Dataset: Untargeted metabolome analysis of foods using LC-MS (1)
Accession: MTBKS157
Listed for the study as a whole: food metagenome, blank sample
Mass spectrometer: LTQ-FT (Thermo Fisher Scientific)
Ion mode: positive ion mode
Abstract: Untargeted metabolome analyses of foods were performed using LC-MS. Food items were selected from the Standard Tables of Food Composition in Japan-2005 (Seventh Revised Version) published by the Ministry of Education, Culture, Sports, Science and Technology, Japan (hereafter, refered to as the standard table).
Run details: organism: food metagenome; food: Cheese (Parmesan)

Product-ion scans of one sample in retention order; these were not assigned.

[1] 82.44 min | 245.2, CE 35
80.9,3 | 132.0,14 | 138.3,2 | 142.2,3 | 156.0,4 | 165.2,4 | 183.7,5 | 198.2,2 | 200.0,53 | 200.6,3 | 201.9,5 | 204.0,2 | 218.1,3 | 228.1,100 | 229.1,3

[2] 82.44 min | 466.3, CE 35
325.3,49 | 405.1,10 | 448.2,100

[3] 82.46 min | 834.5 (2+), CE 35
450.8,5 | 468.9,10 | 531.3,5 | 553.4,7 | 604.6,20 | 605.5,5 | 636.3,10 | 645.9,4 | 664.6,10 | 673.6,8 | 680.6,6 | 698.7,29 | 700.6,4 | 740.6,100 | 741.6,9 | 779.9,3 | 785.6,8 | 816.9,11 | 935.7,10 | 940.7,5 | 1087.8,5 | 1123.7,20 | 1124.8,7 | 1172.7,4 | 1207.9,8 | 1208.6,8 | 1274.8,17 | 1284.0,5 | 1327.9,5 | 1348.7,4 | 1351.9,4 | 1377.7,5 | 1378.5,4 | 1395.8,73 | 1396.9,8 | 1479.8,5

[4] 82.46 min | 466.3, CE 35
325.3,43 | 395.6,4 | 405.3,9 | 448.2,100

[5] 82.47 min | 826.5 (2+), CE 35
357.4,16 | 460.3,54 | 536.4,12 | 545.5,11 | 580.3,9 | 596.6,87 | 611.2,9 | 621.4,52 | 681.7,11 | 687.5,14 | 688.4,11 | 689.6,9 | 690.6,14 | 693.2,11 | 704.4,16 | 712.5,21 | 732.4,100 | 741.5,28 | 765.6,32 | 773.4,11 | 799.8,13 | 808.0,22 | 808.7,21 | 1018.8,24 | 1107.7,44 | 1177.9,11 | 1216.4,16 | 1240.5,11 | 1243.9,10 | 1258.6,13 | 1267.9,32 | 1315.4,13 | 1366.8,12 | 1379.7,51 | 1380.5,21 | 1448.6,9

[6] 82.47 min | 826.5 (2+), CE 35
359.0,40 | 384.8,23 | 495.2,31 | 519.7,30 | 581.7,26 | 596.4,34 | 611.3,5 | 670.4,8 | 690.9,14 | 732.5,100 | 733.6,31 | 789.4,11 | 883.6,6 | 920.0,9 | 1089.7,7 | 1108.4,6 | 1225.4,10 | 1259.8,11 | 1267.9,23 | 1379.8,45 | 1380.8,41 | 1512.0,19

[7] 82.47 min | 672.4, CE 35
265.2,30 | 266.5,11 | 313.3,13 | 314.4,66 | 331.1,36 | 331.8,31 | 332.4,54 | 345.1,10 | 356.3,13 | 367.0,16 | 374.2,13 | 395.7,12 | 428.5,27 | 433.4,30 | 472.7,9 | 475.2,19 | 485.4,9 | 497.3,11 | 501.5,22 | 519.9,18 | 525.4,14 | 540.1,10 | 553.8,26 | 568.9,55 | 575.7,10 | 578.4,28 | 594.5,9 | 615.2,25 | 617.1,19 | 627.1,24 | 629.2,9 | 635.6,11 | 637.9,28 | 650.5,13 | 655.0,100 | 656.2,62

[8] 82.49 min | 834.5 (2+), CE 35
394.2,3 | 468.5,18 | 542.7,2 | 553.7,5 | 604.5,44 | 605.6,3 | 611.1,2 | 641.4,4 | 678.8,3 | 681.0,3 | 689.6,10 | 698.4,28 | 728.5,5 | 732.7,2 | 739.1,3 | 740.6,100 | 741.6,7 | 785.1,5 | 816.6,8 | 935.5,5 | 1012.0,2 | 1123.5,16 | 1124.5,6 | 1191.5,4 | 1207.6,10 | 1208.7,3 | 1274.6,11 | 1275.8,5 | 1283.8,8 | 1284.7,4 | 1344.9,3 | 1378.0,3 | 1395.7,48 | 1396.8,29 | 1479.9,6 | 1480.8,6

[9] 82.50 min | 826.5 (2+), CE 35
460.7,26 | 496.5,3 | 545.4,14 | 563.0,3 | 581.5,7 | 596.6,62 | 597.4,11 | 681.8,10 | 690.5,27 | 712.5,17 | 732.5,100 | 733.2,36 | 749.7,5 | 758.4,4 | 761.6,4 | 764.6,7 | 790.1,3 | 804.5,4 | 808.3,15 | 809.0,7 | 919.5,16 | 986.5,4 | 987.5,3 | 1107.7,5 | 1192.1,10 | 1212.9,4 | 1258.6,8 | 1259.7,6 | 1268.9,5 | 1361.8,4 | 1379.7,45 | 1380.8,25 | 1448.0,6 | 1449.0,4 | 1463.8,6 | 1464.8,4

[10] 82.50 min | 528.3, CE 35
267.3,2 | 292.2,3 | 293.2,2 | 314.6,2 | 357.3,4 | 376.1,3 | 387.4,12 | 388.4,28 | 389.3,52 | 455.5,2 | 456.4,2 | 473.8,2 | 487.5,3 | 510.4,4 | 511.5,42 | 512.3,100 | 521.6,3

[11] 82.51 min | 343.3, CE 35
296.4,4 | 307.3,5 | 325.3,100

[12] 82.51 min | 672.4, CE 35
281.4,7 | 291.3,11 | 313.3,30 | 314.5,43 | 331.3,42 | 332.1,98 | 336.1,9 | 340.4,7 | 347.0,11 | 353.2,10 | 397.4,9 | 402.4,44 | 429.2,18 | 464.1,11 | 474.3,17 | 487.6,18 | 502.3,24 | 504.3,7 | 513.1,14 | 529.1,28 | 542.4,8 | 547.2,8 | 577.0,42 | 580.4,7 | 584.1,9 | 590.6,9 | 595.5,12 | 617.0,23 | 627.1,16 | 627.8,9 | 628.8,14 | 629.4,17 | 637.7,35 | 650.9,12 | 655.2,100 | 656.1,91

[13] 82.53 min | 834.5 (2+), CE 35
348.2,4 | 451.5,4 | 468.6,7 | 528.3,4 | 553.3,4 | 596.6,5 | 604.4,49 | 668.6,5 | 672.5,5 | 689.4,16 | 690.2,8 | 695.6,3 | 698.2,18 | 699.0,11 | 713.0,4 | 740.8,100 | 810.7,3 | 811.4,4 | 814.7,10 | 899.6,5 | 960.9,5 | 1037.5,3 | 1073.3,4 | 1123.6,8 | 1124.6,5 | 1191.6,4 | 1208.6,7 | 1275.1,5 | 1283.3,3 | 1310.5,4 | 1344.0,4 | 1378.1,4 | 1395.8,49 | 1396.9,20 | 1479.8,6 | 1531.7,5

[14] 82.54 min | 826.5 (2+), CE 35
409.3,4 | 460.4,23 | 497.5,3 | 554.4,7 | 569.0,4 | 596.3,16 | 597.0,12 | 670.3,8 | 681.6,6 | 682.2,5 | 690.3,17 | 692.4,3 | 698.5,4 | 712.5,4 | 732.7,100 | 733.4,6 | 769.5,4 | 785.7,4 | 787.7,5 | 790.6,4 | 808.5,5 | 817.6,3 | 941.6,4 | 1107.5,10 | 1108.2,4 | 1191.8,12 | 1192.5,3 | 1256.0,4 | 1258.8,7 | 1259.6,8 | 1267.7,4 | 1362.7,6 | 1379.7,52 | 1380.7,27 | 1382.9,4 | 1463.9,6

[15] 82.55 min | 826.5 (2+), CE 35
239.9,6 | 399.8,12 | 453.5,6 | 459.2,8 | 460.4,20 | 554.4,16 | 579.1,9 | 581.6,6 | 596.4,37 | 613.4,8 | 647.5,12 | 665.6,6 | 668.4,23 | 681.5,27 | 690.4,41 | 691.6,9 | 698.4,8 | 707.4,8 | 712.4,23 | 724.6,9 | 732.5,100 | 733.2,16 | 769.5,15 | 788.2,7 | 807.6,13 | 808.6,15 | 912.6,10 | 919.4,13 | 978.0,8 | 1089.5,10 | 1107.7,32 | 1191.8,35 | 1192.7,7 | 1267.7,32 | 1379.8,98 | 1464.1,5

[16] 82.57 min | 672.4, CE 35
187.1,6 | 299.9,18 | 313.3,23 | 319.3,6 | 325.1,6 | 329.4,7 | 331.2,100 | 337.6,10 | 357.4,8 | 386.2,13 | 399.5,9 | 413.4,9 | 444.9,19 | 455.8,8 | 459.2,5 | 473.9,18 | 492.0,7 | 492.7,16 | 497.1,17 | 531.9,11 | 540.2,7 | 549.1,5 | 551.6,9 | 557.5,14 | 567.7,6 | 569.7,16 | 582.5,28 | 594.9,6 | 619.0,12 | 626.5,11 | 636.5,7 | 637.7,14 | 645.1,19 | 653.3,22 | 654.3,19 | 655.1,20

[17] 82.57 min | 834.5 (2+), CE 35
468.3,9 | 542.3,4 | 545.9,3 | 553.5,4 | 562.4,5 | 604.7,32 | 605.4,9 | 641.6,3 | 672.7,4 | 689.6,14 | 690.4,3 | 698.6,23 | 699.5,6 | 725.7,3 | 740.8,100 | 741.7,19 | 786.5,3 | 816.8,5 | 817.5,3 | 935.6,6 | 1002.8,4 | 1003.5,3 | 1027.6,4 | 1123.4,12 | 1124.5,7 | 1207.6,6 | 1208.7,8 | 1274.6,6 | 1275.7,7 | 1283.8,3 | 1284.8,4 | 1395.8,35 | 1396.7,25 | 1397.7,9 | 1480.8,3 | 1481.9,4

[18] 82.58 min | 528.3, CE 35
312.9,2 | 314.2,8 | 315.3,3 | 329.5,4 | 365.9,2 | 371.5,3 | 387.3,13 | 388.4,23 | 389.4,36 | 432.6,3 | 459.4,6 | 467.5,2 | 468.3,4 | 469.5,5 | 510.0,2 | 511.4,63 | 512.3,100

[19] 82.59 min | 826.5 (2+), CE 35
443.3,7 | 460.5,5 | 513.2,4 | 524.5,6 | 528.4,4 | 554.0,9 | 582.3,5 | 596.5,33 | 636.5,5 | 638.4,6 | 660.8,5 | 681.6,15 | 690.5,25 | 712.6,17 | 723.0,5 | 732.5,100 | 733.4,8 | 754.8,5 | 769.8,5 | 783.1,6 | 793.4,7 | 808.5,5 | 919.6,5 | 940.4,4 | 960.7,11 | 1011.7,6 | 1107.6,12 | 1130.7,5 | 1139.9,5 | 1191.5,12 | 1243.7,5 | 1259.1,5 | 1267.9,7 | 1311.7,6 | 1379.8,64 | 1464.1,6

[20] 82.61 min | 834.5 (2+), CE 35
468.3,9 | 469.0,6 | 553.5,9 | 562.7,8 | 604.6,54 | 605.4,8 | 671.1,4 | 689.5,17 | 698.6,30 | 699.6,9 | 712.7,4 | 728.6,5 | 740.7,100 | 741.6,37 | 742.7,9 | 743.9,4 | 758.1,4 | 785.5,3 | 800.7,4 | 816.3,5 | 817.2,8 | 935.4,5 | 1002.4,6 | 1123.6,22 | 1124.5,10 | 1207.9,6 | 1208.7,6 | 1274.6,6 | 1275.6,5 | 1283.8,6 | 1284.9,5 | 1285.7,4 | 1395.8,48 | 1396.8,31 | 1397.7,11 | 1480.3,9

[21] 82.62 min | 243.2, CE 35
183.0,100 | 185.2,2 | 223.9,3 | 225.1,52

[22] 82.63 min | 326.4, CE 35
184.2,3 | 186.1,100

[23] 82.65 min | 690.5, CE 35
259.3,6 | 281.4,2 | 309.5,7 | 353.2,12 | 390.9,4 | 434.9,3 | 440.8,6 | 461.2,3 | 470.6,3 | 479.5,6 | 529.7,5 | 545.4,5 | 611.2,2 | 622.6,7 | 629.3,7 | 654.1,2 | 670.5,2 | 672.4,7 | 673.4,100

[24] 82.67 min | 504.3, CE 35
363.3,100 | 486.3,6

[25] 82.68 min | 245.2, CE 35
86.0,3 | 120.2,10 | 131.0,11 | 131.9,7 | 137.0,3 | 154.1,10 | 156.3,3 | 161.2,12 | 171.5,7 | 182.9,12 | 184.3,14 | 185.1,24 | 188.9,8 | 199.2,6 | 200.0,4 | 201.2,16 | 209.0,14 | 210.1,4 | 217.0,75 | 224.6,3 | 225.4,6 | 227.1,100 | 228.1,13 | 236.0,9

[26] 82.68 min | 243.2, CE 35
182.9,100 | 207.1,5 | 224.0,4 | 225.1,36

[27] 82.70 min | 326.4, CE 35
184.2,5 | 186.2,100 | 187.3,17 | 309.2,9

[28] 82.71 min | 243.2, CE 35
86.0,15 | 93.1,5 | 106.9,5 | 120.0,45 | 129.2,11 | 135.2,6 | 148.9,10 | 154.9,4 | 158.9,17 | 161.2,16 | 167.2,4 | 173.7,5 | 177.2,4 | 181.3,5 | 183.2,23 | 183.9,37 | 185.1,22 | 189.0,2 | 199.1,28 | 199.8,4 | 204.0,12 | 209.2,6 | 217.3,55 | 227.0,100 | 228.2,41 | 235.6,6

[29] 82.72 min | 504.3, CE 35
363.3,39 | 364.3,100 | 486.2,3 | 487.3,6

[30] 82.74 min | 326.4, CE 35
184.1,4 | 185.2,2 | 186.2,100 | 187.3,35 | 309.2,32
